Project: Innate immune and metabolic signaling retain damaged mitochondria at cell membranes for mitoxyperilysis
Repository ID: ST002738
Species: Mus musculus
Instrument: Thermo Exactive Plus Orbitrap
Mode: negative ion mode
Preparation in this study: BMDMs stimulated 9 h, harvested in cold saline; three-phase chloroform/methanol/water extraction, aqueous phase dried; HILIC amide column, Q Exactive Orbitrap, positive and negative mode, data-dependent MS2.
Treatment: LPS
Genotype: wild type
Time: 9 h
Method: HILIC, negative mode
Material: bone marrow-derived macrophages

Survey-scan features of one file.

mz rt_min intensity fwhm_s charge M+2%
475.6537 21.62 1.3e5 12 - -
565.1940 21.62 1.2e5 10 - -
792.7646 21.62 9.9e4 7 - -
505.6639 21.62 6.9e4 7 - -
716.7078 21.66 6.9e4 10 - -
284.1225 21.66 5.7e4 15 - -
867.8073 21.71 4.3e5 8 1 -
649.7192 21.71 1.4e5 10 - -
116.9286 21.71 5.3e4 52 - -
636.7243 21.75 1.6e5 8 - -
534.6915 21.75 1.4e5 10 2 -
246.9392 21.75 1.1e5 193 - -
380.1675 21.75 1.0e5 10 - -
572.2314 21.75 5.6e4 7 - -
202.9496 21.79 7.8e4 188 - -
248.9346 21.79 4.6e4 176 - -
613.2592 21.83 7.3e4 7 - -
308.9559 21.83 5.2e4 166 - -
526.1803 21.83 5.0e4 20 - -
464.1458 21.87 1.0e6 10 2 -
544.6795 21.87 7.8e5 10 2 -
160.0616 21.87 4.7e5 10 - -
722.7674 21.87 3.3e5 7 - -
531.1398 21.87 2.2e5 10 - -
521.1684 21.87 2.1e5 10 2 -
514.6692 21.87 1.9e5 12 2 -
434.1352 21.87 1.8e5 10 - -
485.1510 21.87 1.5e5 12 - -
306.9604 21.87 1.4e5 191 - -
455.1405 21.87 1.4e5 10 - -
220.9709 21.87 8.6e4 137 - -
563.6587 21.87 7.9e4 7 - -
323.0984 21.87 7.5e4 10 - -
154.0511 21.87 5.5e4 10 - -
184.0615 21.87 5.2e4 10 - -
730.2589 21.87 4.8e4 12 - -
413.1300 21.87 4.2e4 7 - -
173.0819 21.87 4.1e4 146 - -
716.7494 21.91 2.0e5 15 - -
565.6863 21.91 1.8e5 10 - -
